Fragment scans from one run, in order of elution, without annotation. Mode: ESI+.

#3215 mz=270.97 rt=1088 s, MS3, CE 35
253.000 : 100,
241.157 : 88,
180.982 : 47,
235.084 : 46,
127.059 : 33,
193.073 : 31,
165.009 : 16,
213.043 : 16,
177.100 : 15,
223.242 : 13,
146.766 : 12,
96.927 : 10,
205.167 : 9,
187.007 : 8,
207.041 : 8,
150.957 : 8,
134.925 : 6,
172.892 : 6,
188.939 : 6,
196.679 : 6,
169.020 : 6,
99.014 : 5,
85.104 : 5,
126.427 : 5,
153.133 : 4,
116.834 : 4,
109.158 : 4,
191.104 : 3

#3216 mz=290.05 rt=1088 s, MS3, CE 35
272.016 : 100,
253.875 : 24,
127.902 : 19,
244.006 : 12,
117.006 : 6,
181.152 : 6,
212.192 : 6,
146.084 : 5,
154.194 : 5,
150.911 : 3

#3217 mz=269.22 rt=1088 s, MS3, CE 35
213.090 : 100,
212.101 : 40,
225.499 : 31,
253.460 : 3,
214.279 : 2

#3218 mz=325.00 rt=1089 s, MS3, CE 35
288.852 : 100,
271.164 : 77,
258.416 : 32,
96.997 : 17

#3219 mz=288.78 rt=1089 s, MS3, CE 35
228.098 : 100,
271.266 : 100,
116.843 : 97,
139.071 : 85,
122.735 : 40

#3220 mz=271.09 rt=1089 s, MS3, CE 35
253.057 : 100,
243.150 : 34,
234.919 : 32,
193.190 : 31,
206.979 : 26,
151.048 : 24,
241.031 : 22,
210.814 : 17,
165.134 : 17,
126.967 : 15,
162.874 : 11,
84.812 : 10,
181.106 : 10,
223.232 : 9,
198.971 : 9,
110.830 : 8,
99.160 : 8,
189.092 : 7,
134.865 : 6,
109.081 : 5,
83.040 : 4,
169.084 : 4,
80.706 : 3,
172.811 : 3,
105.001 : 3,
112.758 : 2,
264.283 : 2

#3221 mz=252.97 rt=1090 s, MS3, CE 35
225.085 : 100,
235.247 : 68,
189.196 : 59,
206.975 : 51,
80.820 : 43,
193.192 : 34,
179.189 : 31,
196.605 : 27,
133.197 : 27,
223.333 : 25,
145.120 : 21,
165.077 : 20,
222.030 : 18,
211.055 : 16,
126.993 : 14,
124.808 : 13,
176.775 : 9,
100.918 : 7

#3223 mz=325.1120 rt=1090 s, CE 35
288.803 : 100,
271.080 : 24,
307.026 : 13,
258.939 : 13,
162.905 : 12,
252.934 : 8,
144.941 : 6,
216.878 : 3,
258.141 : 3,
247.095 : 3,
222.924 : 3,
126.967 : 3

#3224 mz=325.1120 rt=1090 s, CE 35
289.873 : 100,
269.186 : 28,
272.046 : 24,
307.915 : 21,
260.141 : 9,
253.891 : 8,
163.888 : 6,
162.824 : 6,
268.332 : 6,
270.172 : 4,
145.060 : 4,
242.060 : 4,
217.874 : 4,
236.164 : 4,
258.244 : 3,
126.954 : 2,
146.055 : 2,
200.089 : 2

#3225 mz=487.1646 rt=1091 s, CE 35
325.156 : 100,
288.875 : 34,
451.143 : 14,
307.042 : 10,
271.014 : 8,
469.023 : 6,
144.901 : 5,
258.719 : 4,
397.231 : 3,
162.942 : 3,
420.699 : 3,
253.025 : 2

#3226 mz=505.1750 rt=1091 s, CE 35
486.873 : 100,
486.222 : 47,
325.116 : 44,
334.281 : 10,
353.388 : 9,
470.057 : 7,
289.296 : 5,
469.007 : 5,
240.949 : 5,
271.935 : 5,
326.210 : 4,
402.975 : 4,
271.270 : 4,
308.317 : 3

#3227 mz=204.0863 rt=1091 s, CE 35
167.995 : 100,
113.954 : 57,
186.008 : 41,
126.039 : 30,
156.044 : 24,
137.923 : 18,
95.972 : 14,
143.947 : 11,
149.992 : 8,
144.981 : 5,
83.886 : 3,
126.951 : 3

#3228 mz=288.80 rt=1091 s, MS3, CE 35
270.991 : 100,
253.056 : 85,
242.924 : 22,
126.935 : 19,
211.030 : 15,
223.057 : 15,
259.447 : 12,
142.863 : 10,
197.034 : 9,
170.958 : 9,
144.988 : 8,
169.215 : 8,
194.942 : 8,
117.102 : 7,
180.804 : 6,
123.009 : 5,
235.114 : 5,
164.786 : 4,
130.996 : 4,
128.880 : 3,
261.018 : 3

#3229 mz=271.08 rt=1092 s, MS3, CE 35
253.079 : 100,
241.180 : 73,
235.041 : 28,
145.087 : 18,
207.211 : 16,
225.020 : 15,
163.047 : 14,
193.030 : 14,
126.963 : 9,
181.053 : 9,
129.004 : 9,
97.004 : 7,
99.040 : 6,
94.875 : 6,
141.033 : 5,
108.939 : 5,
210.867 : 5,
123.109 : 5,
169.337 : 5,
177.138 : 4,
150.799 : 4,
133.082 : 4,
156.974 : 4,
213.013 : 3,
124.985 : 3,
120.989 : 3,
182.972 : 2,
243.111 : 2

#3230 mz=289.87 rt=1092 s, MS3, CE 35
272.137 : 100,
253.845 : 41,
247.311 : 29,
229.860 : 26,
224.064 : 24,
154.210 : 15,
242.073 : 14,
166.133 : 10,
208.014 : 9,
128.888 : 6

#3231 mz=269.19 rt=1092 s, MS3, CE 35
213.061 : 100,
212.172 : 57,
253.079 : 21,
199.223 : 12,
185.239 : 3,
252.213 : 3

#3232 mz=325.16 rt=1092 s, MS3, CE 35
289.076 : 100,
288.463 : 89,
162.878 : 58,
258.951 : 26,
253.001 : 22,
258.160 : 13,
307.182 : 11,
174.952 : 11,
223.092 : 9,
224.960 : 5

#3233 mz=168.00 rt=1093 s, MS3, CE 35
109.911 : 100,
125.982 : 57,
150.062 : 53,
138.030 : 14,
126.943 : 7,
140.137 : 4

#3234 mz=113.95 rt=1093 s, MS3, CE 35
95.946 : 100

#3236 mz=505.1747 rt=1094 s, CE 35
324.918 : 100,
487.105 : 65,
486.471 : 38,
288.359 : 15,
289.194 : 11,
378.973 : 10,
198.175 : 9,
352.141 : 8,
394.341 : 8,
471.490 : 8,
470.272 : 5,
430.456 : 5,
341.970 : 4,
414.920 : 3,
485.237 : 3

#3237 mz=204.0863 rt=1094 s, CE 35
167.939 : 100,
185.984 : 50,
113.892 : 49,
125.956 : 26,
138.033 : 22,
155.953 : 22,
95.946 : 13,
143.974 : 9,
150.038 : 8,
144.978 : 5,
83.986 : 3,
127.009 : 2,
162.093 : 2,
96.955 : 2

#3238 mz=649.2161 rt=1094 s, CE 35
324.977 : 100,
529.287 : 4,
559.354 : 4,
271.109 : 4,
450.546 : 4,
451.160 : 3,
189.121 : 3,
378.875 : 3,
289.304 : 3,
331.156 : 3,
326.786 : 2

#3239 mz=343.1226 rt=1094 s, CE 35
325.295 : 100,
324.371 : 71,
271.081 : 42,
181.045 : 27,
312.069 : 24,
198.854 : 18,
289.069 : 17,
333.865 : 17,
247.184 : 17,
241.295 : 16,
297.257 : 15,
258.800 : 13,
217.067 : 12,
267.150 : 12,
306.991 : 11,
326.181 : 10,
163.027 : 9,
179.179 : 9,
283.191 : 9,
213.263 : 8,
164.953 : 8,
300.313 : 7,
188.113 : 7,
307.960 : 7,
236.971 : 6,
186.870 : 6,
145.071 : 6,
157.000 : 6

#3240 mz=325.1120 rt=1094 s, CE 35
291.019 : 100,
309.073 : 42,
272.962 : 28,
288.827 : 19,
290.298 : 16,
261.124 : 7,
251.068 : 6,
164.954 : 6,
299.099 : 5,
254.995 : 5,
281.215 : 5,
162.923 : 4,
270.866 : 4,
215.022 : 3,
201.117 : 3,
192.824 : 3,
229.018 : 3,
267.034 : 3,
258.245 : 3,
309.952 : 3,
253.124 : 3,
283.042 : 3,
230.803 : 2,
222.929 : 2,
147.068 : 2

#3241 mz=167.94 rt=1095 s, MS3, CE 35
109.939 : 100,
125.929 : 49,
149.995 : 34,
137.924 : 20,
127.037 : 7,
121.992 : 6,
140.114 : 3,
95.829 : 3,
107.980 : 2

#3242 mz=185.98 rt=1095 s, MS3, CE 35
167.968 : 100,
125.895 : 39,
156.069 : 28,
143.852 : 3

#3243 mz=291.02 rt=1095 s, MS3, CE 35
273.030 : 100,
263.161 : 66,
165.690 : 30,
279.258 : 26,
207.044 : 25,
142.087 : 20

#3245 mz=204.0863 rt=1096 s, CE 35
167.926 : 100,
114.000 : 54,
185.994 : 46,
125.987 : 32,
137.979 : 27,
156.056 : 21,
95.968 : 15,
150.066 : 9,
143.986 : 8,
145.017 : 6,
83.966 : 4,
127.024 : 3,
162.146 : 2,
110.086 : 2,
96.995 : 2

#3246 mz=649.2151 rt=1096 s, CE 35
325.012 : 100,
486.911 : 27,
397.043 : 26,
288.861 : 22,
621.973 : 17,
366.912 : 9,
568.023 : 9,
558.949 : 7,
241.140 : 7,
630.869 : 5,
486.119 : 5,
307.027 : 4,
324.039 : 4,
579.331 : 4,
529.275 : 3,
469.553 : 3,
305.982 : 3,
588.739 : 3,
631.560 : 3,
379.057 : 2,
256.185 : 2

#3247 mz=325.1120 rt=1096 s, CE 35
290.825 : 100,
309.099 : 35,
273.051 : 23,
288.911 : 12,
164.156 : 6,
271.009 : 5,
242.875 : 5,
218.856 : 5,
162.961 : 5,
307.096 : 4,
165.071 : 4,
255.240 : 4,
281.099 : 3,
215.083 : 3,
261.316 : 3,
287.839 : 3,
253.006 : 3,
250.873 : 3,
182.977 : 3,
229.205 : 3,
128.992 : 2,
126.897 : 2

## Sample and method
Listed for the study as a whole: food metagenome, blank sample
MS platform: LTQ-FT (Thermo Fisher Scientific)
Sample: food: Honey; organism: food metagenome
Dataset: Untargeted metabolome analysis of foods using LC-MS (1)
